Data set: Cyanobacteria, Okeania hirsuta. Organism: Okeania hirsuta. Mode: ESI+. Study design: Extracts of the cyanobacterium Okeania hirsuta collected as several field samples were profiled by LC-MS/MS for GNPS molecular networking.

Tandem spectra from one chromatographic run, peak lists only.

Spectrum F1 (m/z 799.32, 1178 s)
573.3875(100.0)
583.3644(24.5)
561.1194(23.6)
543.0361(22.3)
579.2708(8.4)
335.2523(5.4)
781.4183(5.0)
754.3765(4.6)
469.4623(4.3)
470.4707(4.3)

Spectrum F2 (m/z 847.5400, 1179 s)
569.2925(100.0)
519.3380(40.1)
570.3665(15.7)
555.3528(8.4)
520.4590(7.5)
351.2323(6.5)
811.5631(4.6)
703.5320(2.7)
619.1164(2.6)
553.1921(2.6)

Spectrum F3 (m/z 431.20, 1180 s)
398.0660(100.0)
362.8492(78.4)
294.8649(38.7)
399.1696(33.6)
226.9034(26.6)
413.1349(15.9)
362.2258(13.5)
385.0875(13.1)
412.3888(10.3)
402.4475(8.2)

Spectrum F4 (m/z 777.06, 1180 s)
469.3481(100.0)
758.4801(76.2)
759.4376(62.0)
551.5020(52.5)
470.4199(39.7)
740.1355(38.5)
467.2451(36.6)
521.1686(35.0)
483.5135(33.2)
547.4904(30.4)

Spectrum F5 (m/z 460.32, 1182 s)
424.3067(100.0)
442.0774(28.6)
427.1647(19.9)
428.1091(16.8)
429.2616(12.0)
425.1706(11.3)
443.0228(7.0)
193.0687(6.6)
332.0698(6.2)
423.0135(5.5)

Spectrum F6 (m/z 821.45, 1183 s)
583.2141(100.0)
565.2033(32.6)
584.2507(11.4)
495.3394(10.6)
567.3185(6.8)
566.3345(3.7)
802.2206(3.3)
803.4005(2.1)

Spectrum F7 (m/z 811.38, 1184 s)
469.3390(100.0)
583.2606(89.9)
793.5018(45.6)
365.2103(39.9)
671.3368(35.2)
765.5441(35.1)
792.7311(15.8)
669.4092(11.3)
683.5202(10.4)
301.1140(9.8)

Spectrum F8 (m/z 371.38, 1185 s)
353.2949(100.0)
259.0807(78.2)
262.1095(20.1)
352.0453(16.2)
258.0049(16.1)
263.1845(7.7)
256.2461(7.2)
248.0699(6.7)
348.9963(5.9)
273.1313(4.8)

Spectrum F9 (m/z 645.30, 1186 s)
371.3076(100.0)
627.5283(83.4)
541.3672(73.4)
597.4348(72.1)
469.3073(62.9)
598.2389(31.7)
430.0601(27.5)
419.3469(26.2)
465.1560(26.0)
443.2580(25.0)

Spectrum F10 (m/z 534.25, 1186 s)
432.1880(100.0)
460.2337(74.1)
424.3413(44.8)
363.0641(25.5)
498.4876(24.7)
396.3917(19.5)
502.0565(18.4)
433.3053(13.2)
478.4955(11.2)
442.3716(9.2)

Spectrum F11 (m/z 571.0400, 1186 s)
498.0830(100.0)
553.3096(21.4)
497.3464(11.9)
524.1653(9.8)
552.2268(9.3)
487.5449(5.4)
277.0791(5.4)
465.7065(5.2)
503.2016(4.9)
418.1572(4.8)

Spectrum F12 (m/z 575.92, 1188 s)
543.9565(100.0)
464.1027(11.2)
433.9972(10.4)
502.0869(7.9)
368.1522(3.6)
455.9050(3.3)
345.9600(2.9)
448.2477(2.9)
557.2236(2.6)
539.2537(2.6)

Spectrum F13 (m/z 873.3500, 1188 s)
647.5717(100.0)
854.2743(42.4)
617.2833(32.3)
855.3055(26.5)
837.3336(17.8)
646.8278(17.0)
635.2017(7.8)
579.0320(7.2)
599.3112(5.6)
581.3154(5.5)

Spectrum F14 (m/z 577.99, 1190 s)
546.0907(100.0)
545.2535(60.6)
436.0129(10.5)
544.3224(7.1)
464.2489(5.8)
531.2048(4.7)
368.1801(3.5)
559.2155(2.7)
450.2404(2.7)
348.0604(2.1)

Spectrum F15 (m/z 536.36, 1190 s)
434.2704(100.0)
462.2001(61.2)
461.2385(54.5)
433.3055(46.5)
425.2943(43.1)
424.2305(40.1)
432.6780(29.9)
499.3525(21.4)
396.4009(20.8)
503.1125(16.7)

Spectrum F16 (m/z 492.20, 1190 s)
473.5169(100.0)
474.4356(59.9)
447.6974(44.0)
399.2561(40.1)
462.5347(26.5)
404.4892(25.0)
460.2256(23.8)
414.7770(22.4)
464.3009(21.5)
379.3142(20.7)

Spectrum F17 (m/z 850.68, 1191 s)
571.4315(100.0)
519.2615(44.0)
811.4060(28.5)
572.3701(23.9)
555.3173(21.9)
831.3954(21.0)
570.5698(20.4)
813.3766(17.7)
812.2712(16.4)
623.4197(13.4)

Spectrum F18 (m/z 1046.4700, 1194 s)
571.4088(100.0)
1010.2106(93.9)
1027.4750(93.2)
464.9605(92.3)
715.6627(81.7)
845.2882(76.6)
1007.5339(69.4)
828.4667(67.2)
1028.2245(66.7)
1031.3281(66.1)

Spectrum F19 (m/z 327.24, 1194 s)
213.9576(100.0)
309.2629(49.9)
250.8996(40.3)
284.2978(40.0)
251.9773(29.0)
308.2723(24.1)
238.0237(21.1)
285.2699(20.5)
298.3185(17.2)
237.1217(16.8)

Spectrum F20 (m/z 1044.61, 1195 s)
1026.5601(100.0)
1007.0093(67.2)
976.1595(51.0)
975.1334(47.5)
954.0179(44.0)
962.4283(41.3)
747.9973(39.9)
523.2758(38.2)
547.9473(29.0)
1008.3881(28.5)

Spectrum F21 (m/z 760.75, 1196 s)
505.2963(100.0)
497.3763(94.7)
583.2609(92.1)
741.4988(40.1)
725.4845(33.0)
584.3022(26.3)
597.6425(21.0)
519.4448(19.9)
469.2891(19.7)
570.1161(18.9)

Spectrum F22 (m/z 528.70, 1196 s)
456.2150(100.0)
496.1969(77.1)
327.7160(74.0)
446.4702(46.4)
500.6114(41.5)
261.0988(41.0)
282.3083(40.3)
471.3945(38.3)
310.0325(36.4)
284.8807(35.6)

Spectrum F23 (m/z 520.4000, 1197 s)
432.2890(100.0)
460.1467(58.7)
424.2784(46.4)
363.1751(33.1)
484.1922(22.2)
478.4128(14.5)
396.2683(13.8)
433.3390(12.8)
461.2129(8.9)
418.3375(8.5)

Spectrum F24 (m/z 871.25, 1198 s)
853.2513(100.0)
583.3146(65.7)
733.2649(29.2)
615.2675(28.2)
773.2118(24.9)
645.5460(20.9)
852.0315(16.9)
614.2716(14.9)
672.9100(12.9)
613.3439(12.7)

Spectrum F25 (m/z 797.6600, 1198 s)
469.3508(100.0)
569.3798(56.4)
470.3481(24.7)
351.2657(12.3)
570.3103(12.1)
568.6012(7.9)
727.3636(5.7)
641.4901(3.2)
471.3306(3.1)
352.3239(2.9)

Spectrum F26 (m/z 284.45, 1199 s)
87.9477(100.0)
102.0651(29.4)
265.9514(6.4)
172.0535(4.3)
89.0531(3.9)

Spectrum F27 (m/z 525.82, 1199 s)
493.0799(100.0)
331.3132(23.9)
494.2178(23.6)
487.4859(18.2)
506.9969(16.2)
479.0317(12.2)
342.0999(11.5)
463.2612(11.3)
438.5042(11.1)
333.2700(10.2)

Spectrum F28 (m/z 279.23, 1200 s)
148.9919(100.0)
262.1305(48.3)
261.1109(38.8)
244.1508(22.9)
243.1349(11.7)
167.1202(9.5)
251.2855(7.8)
219.1052(5.6)
135.0057(5.6)
220.9527(5.1)

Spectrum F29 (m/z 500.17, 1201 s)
310.1041(100.0)
467.1824(82.8)
468.2935(45.5)
466.5436(17.7)
267.1707(9.9)
481.4431(4.6)
482.5183(3.8)
386.2765(3.3)
371.3909(3.2)
347.2254(3.1)

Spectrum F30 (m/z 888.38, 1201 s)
853.3099(100.0)
829.4812(92.3)
749.3087(68.0)
869.4073(60.4)
661.3054(38.7)
583.3119(32.3)
631.3213(30.2)
733.2228(23.6)
789.5908(23.4)
851.4373(21.8)

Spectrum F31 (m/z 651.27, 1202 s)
633.3881(100.0)
632.2688(58.5)
591.4471(53.8)
635.1897(44.4)
614.2504(34.6)
518.3470(34.0)
619.6710(33.6)
618.3378(31.4)
579.7441(31.0)
393.9832(27.9)

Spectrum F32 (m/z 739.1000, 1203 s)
541.1152(100.0)
720.5944(19.3)
719.9153(18.7)
721.5284(17.9)
235.0115(17.8)
469.4600(17.8)
367.0420(17.2)
499.1483(16.1)
278.7426(13.5)
511.4236(12.8)

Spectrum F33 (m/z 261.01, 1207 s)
243.2904(100.0)
106.9809(57.9)
242.0843(47.1)
150.1109(40.9)
175.2030(35.2)
149.0178(33.1)
163.1115(31.8)
173.1752(30.7)
89.0127(21.9)
106.0578(19.8)

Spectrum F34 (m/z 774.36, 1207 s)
611.3893(100.0)
547.4022(88.0)
755.4971(60.8)
737.4724(40.3)
601.3076(39.0)
517.3864(37.8)
495.1676(36.0)
497.2258(32.2)
612.4644(31.3)
641.7192(30.5)

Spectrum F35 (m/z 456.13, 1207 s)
424.3798(100.0)
437.2757(89.1)
423.2864(83.8)
189.0675(44.3)
227.2623(38.7)
406.1016(35.4)
297.1376(32.8)
331.2648(31.6)
217.1359(30.7)
438.4451(30.1)

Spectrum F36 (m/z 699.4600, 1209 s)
470.3354(100.0)
437.4622(32.8)
469.3033(32.4)
655.3774(27.8)
680.8654(20.1)
460.3633(16.3)
680.1195(16.1)
653.1847(16.0)
656.2411(15.0)
611.3367(10.3)

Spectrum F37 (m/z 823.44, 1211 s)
495.2943(100.0)
569.4371(73.2)
667.3662(58.3)
668.4285(16.9)
649.3962(15.3)
496.3073(14.9)
583.2448(12.4)
351.4329(11.7)
568.1121(9.8)
596.3811(8.8)

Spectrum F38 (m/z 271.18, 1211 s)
88.0377(100.0)
135.0482(40.0)
158.1513(32.4)
253.2694(20.7)
243.2797(16.5)
215.1968(12.3)
109.0302(10.6)
161.1830(9.1)
214.1587(7.5)
147.0355(6.5)

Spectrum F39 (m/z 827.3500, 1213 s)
533.3877(100.0)
535.2885(81.9)
641.4354(17.2)
599.3702(11.8)
809.5162(11.4)
598.3057(10.7)
534.4806(10.7)
571.3390(9.4)
555.2568(9.1)
556.3093(7.4)

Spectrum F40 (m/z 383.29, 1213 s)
275.0542(100.0)
355.0801(72.4)
261.0141(39.2)
270.1443(37.5)
180.1872(28.8)
165.0327(26.9)
365.0537(20.1)
195.2392(14.3)
179.0275(13.3)
181.1234(13.3)

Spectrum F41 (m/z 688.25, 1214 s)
671.1876(100.0)
515.3354(82.8)
669.2509(41.7)
670.2304(15.8)
516.2218(13.0)
651.5377(12.1)
580.1921(10.9)
627.3523(10.5)
282.9157(10.3)
629.0708(9.3)

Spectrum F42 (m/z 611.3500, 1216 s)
490.1403(100.0)
567.2866(78.1)
593.3387(61.3)
462.2946(49.2)
349.2830(42.8)
592.1114(39.2)
460.4502(31.6)
518.4065(30.4)
542.8873(29.2)
589.9607(26.1)

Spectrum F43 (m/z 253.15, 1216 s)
203.2456(100.0)
146.9713(10.6)
121.0175(10.3)
175.1879(6.3)
211.1385(5.7)
105.0846(4.8)
160.9872(4.6)
235.0717(4.2)
95.0564(3.9)
250.0777(2.6)

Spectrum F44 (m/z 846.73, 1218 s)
757.4121(100.0)
567.3063(88.5)
721.5212(55.9)
758.4033(50.8)
519.2725(49.2)
568.2904(29.2)
569.4683(27.4)
827.4283(23.7)
722.4326(20.9)
521.3970(20.5)

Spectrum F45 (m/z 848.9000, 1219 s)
521.4203(100.0)
569.4224(83.1)
555.4506(33.9)
567.3923(21.6)
830.7321(20.6)
519.3167(19.4)
568.6885(18.6)
351.3590(17.5)
520.3163(16.2)
621.2916(14.9)

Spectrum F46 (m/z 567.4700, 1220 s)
326.0544(100.0)
548.4570(46.4)
430.8405(31.5)
549.2748(23.1)
498.5184(20.9)
430.1764(14.2)
344.2190(13.4)
362.7955(12.2)
250.9764(9.7)
477.5637(8.3)

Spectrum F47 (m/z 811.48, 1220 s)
583.4927(100.0)
793.4874(81.3)
469.2925(79.1)
365.1408(59.6)
765.4595(58.9)
792.8662(45.3)
749.4841(43.6)
667.2985(33.7)
470.4463(29.3)
653.2128(27.9)

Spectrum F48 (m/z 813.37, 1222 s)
767.4457(100.0)
794.3182(96.2)
795.3862(61.7)
652.3208(59.3)
469.3307(56.9)
727.4055(41.7)
584.2931(37.1)
750.3798(30.5)
766.3109(28.1)
585.3369(28.0)

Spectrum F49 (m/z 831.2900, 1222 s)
795.5071(100.0)
520.3918(13.5)
552.3467(13.4)
794.7875(11.7)
777.5302(9.8)
519.2170(9.3)
812.3727(9.3)
551.3042(9.1)
537.4507(8.8)
813.6038(5.9)

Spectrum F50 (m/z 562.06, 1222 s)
365.0518(100.0)
526.8566(29.2)
264.7967(13.8)
308.9321(13.0)
399.4211(10.2)
543.1772(10.1)
277.0194(10.0)
526.2109(9.7)
544.8317(9.4)
544.1591(9.4)

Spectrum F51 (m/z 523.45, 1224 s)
434.2645(100.0)
462.1883(49.3)
365.0540(28.0)
435.3357(25.4)
424.3178(24.5)
396.2666(16.1)
486.2235(15.2)
433.0819(12.1)
484.4175(10.1)
261.2702(10.1)

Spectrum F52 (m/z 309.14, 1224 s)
240.2544(100.0)
98.8642(51.5)
168.8306(36.4)
291.2511(25.5)
263.2298(10.4)
290.1704(10.2)
280.8630(6.2)
252.9588(5.8)
273.1011(5.0)
278.3021(4.7)

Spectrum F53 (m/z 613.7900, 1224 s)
580.8716(100.0)
595.3783(34.4)
545.1269(29.1)
531.8203(18.2)
596.0635(17.0)
577.4689(16.0)
477.2272(15.3)
501.1618(14.7)
356.7378(13.9)
375.9841(13.8)

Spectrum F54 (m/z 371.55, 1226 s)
259.1036(100.0)
353.0829(94.1)
342.9752(92.5)
329.0933(57.1)
362.2853(57.0)
327.2583(47.6)
325.2680(41.0)
344.0842(34.2)
294.7769(32.3)
329.9755(32.1)

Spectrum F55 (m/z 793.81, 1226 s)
469.2916(100.0)
565.2759(59.4)
470.3900(23.2)
566.3448(11.6)
347.1607(10.8)
775.6356(3.9)
631.3921(2.6)
641.5684(2.5)

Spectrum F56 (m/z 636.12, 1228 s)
600.1638(100.0)
554.1176(71.2)
540.1716(67.5)
556.2320(65.6)
542.2676(46.1)
555.1652(37.1)
541.2527(35.4)
599.2015(30.4)
586.1991(28.7)
518.1876(26.4)

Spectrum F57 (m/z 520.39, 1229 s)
432.2216(100.0)
460.3958(70.9)
424.2424(42.8)
363.0557(17.0)
418.3734(16.4)
433.3548(15.1)
396.2643(14.3)
425.3431(12.8)
484.4625(10.2)
478.3196(6.7)

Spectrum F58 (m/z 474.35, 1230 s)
456.3913(100.0)
442.2986(36.4)
455.5335(16.9)
418.4545(13.4)
457.5609(11.9)
437.9368(11.0)
344.2970(10.4)
444.5050(9.5)
167.0576(9.2)
429.3141(9.0)

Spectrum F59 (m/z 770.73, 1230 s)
751.4429(100.0)
497.4045(95.1)
753.3914(52.0)
495.0796(48.3)
752.3424(46.9)
735.5468(44.6)
607.5273(43.2)
711.2512(40.3)
515.2147(39.8)
710.2974(32.4)

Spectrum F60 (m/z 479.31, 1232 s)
442.3383(100.0)
443.3244(38.8)
414.3279(27.1)
363.1230(23.4)
389.3761(21.4)
450.1765(19.8)
415.4952(12.5)
432.4886(12.4)
424.1784(10.9)
460.5225(10.7)
